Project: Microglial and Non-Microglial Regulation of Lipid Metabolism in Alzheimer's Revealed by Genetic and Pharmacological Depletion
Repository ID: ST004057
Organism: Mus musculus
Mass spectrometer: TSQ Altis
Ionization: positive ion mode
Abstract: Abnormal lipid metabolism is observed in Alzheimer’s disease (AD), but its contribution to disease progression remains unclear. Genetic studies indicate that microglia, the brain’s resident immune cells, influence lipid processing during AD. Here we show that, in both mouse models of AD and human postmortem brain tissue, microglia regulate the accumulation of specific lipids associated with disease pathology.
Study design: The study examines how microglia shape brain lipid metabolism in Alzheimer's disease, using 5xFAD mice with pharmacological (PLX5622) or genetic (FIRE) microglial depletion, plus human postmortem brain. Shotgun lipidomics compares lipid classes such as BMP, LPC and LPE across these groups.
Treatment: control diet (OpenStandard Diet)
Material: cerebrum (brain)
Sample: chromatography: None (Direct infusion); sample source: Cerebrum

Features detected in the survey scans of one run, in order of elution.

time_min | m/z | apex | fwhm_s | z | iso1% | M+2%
12.08 | 554.5 | 1.8e5 | 5 | - | - | -
12.08 | 589.8 | 1.7e5 | 14 | - | - | -
12.09 | 686.2 | 2.2e5 | 157 | - | - | -
12.09 | 617.0 | 1.9e5 | 131 | - | - | -
12.09 | 666.0 | 1.7e5 | 6 | - | - | -
12.09 | 568.1 | 1.6e5 | 17 | - | - | -
12.11 | 986.0 | 2.4e5 | 11 | - | - | -
12.11 | 926.8 | 2.4e5 | 144 | - | - | -
12.11 | 546.3 | 2.3e5 | 155 | - | - | -
12.11 | 658.8 | 1.7e5 | 7 | - | - | -
12.13 | 996.3 | 2.7e5 | 43 | - | - | -
12.13 | 959.9 | 2.4e5 | 13 | - | - | -
12.13 | 958.1 | 2.3e5 | 151 | - | - | -
12.13 | 998.7 | 2.0e5 | 144 | - | - | -
12.13 | 662.9 | 1.9e5 | 5 | - | - | -
12.14 | 594.4 | 2.4e5 | 142 | - | - | -
12.14 | 542.9 | 2.1e5 | 7 | - | - | -
12.14 | 643.3 | 2.0e5 | 24 | - | - | -
12.14 | 976.3 | 1.9e5 | 17 | - | - | -
12.14 | 530.1 | 1.9e5 | 7 | - | - | -
12.14 | 921.4 | 1.9e5 | 11 | - | - | -
12.14 | 650.3 | 1.9e5 | 184 | - | - | -
12.14 | 577.0 | 1.7e5 | 6 | - | - | -
12.14 | 685.1 | 1.7e5 | 5 | - | - | -
12.14 | 556.8 | 1.5e5 | 6 | - | - | -
12.16 | 982.1 | 2.2e5 | 30 | - | - | -
12.16 | 993.1 | 2.2e5 | 7 | - | - | -
12.16 | 952.9 | 2.1e5 | 13 | - | - | -
12.16 | 985.1 | 1.9e5 | 13 | - | - | -
12.18 | 995.2 | 2.2e5 | 138 | - | - | -
12.18 | 664.6 | 2.1e5 | 170 | - | - | -
12.18 | 591.0 | 1.8e5 | 15 | - | - | -
12.18 | 569.5 | 1.7e5 | 13 | - | - | -
12.18 | 582.1 | 1.5e5 | 36 | - | - | -
12.19 | 923.5 | 2.6e5 | 20 | - | - | -
12.19 | 558.2 | 2.5e5 | 145 | - | - | -
12.19 | 956.0 | 2.3e5 | 21 | - | - | -
12.19 | 902.0 | 2.2e5 | 6 | - | - | -
12.19 | 964.7 | 2.2e5 | 139 | - | - | -
12.19 | 663.7 | 2.2e5 | 17 | - | - | -
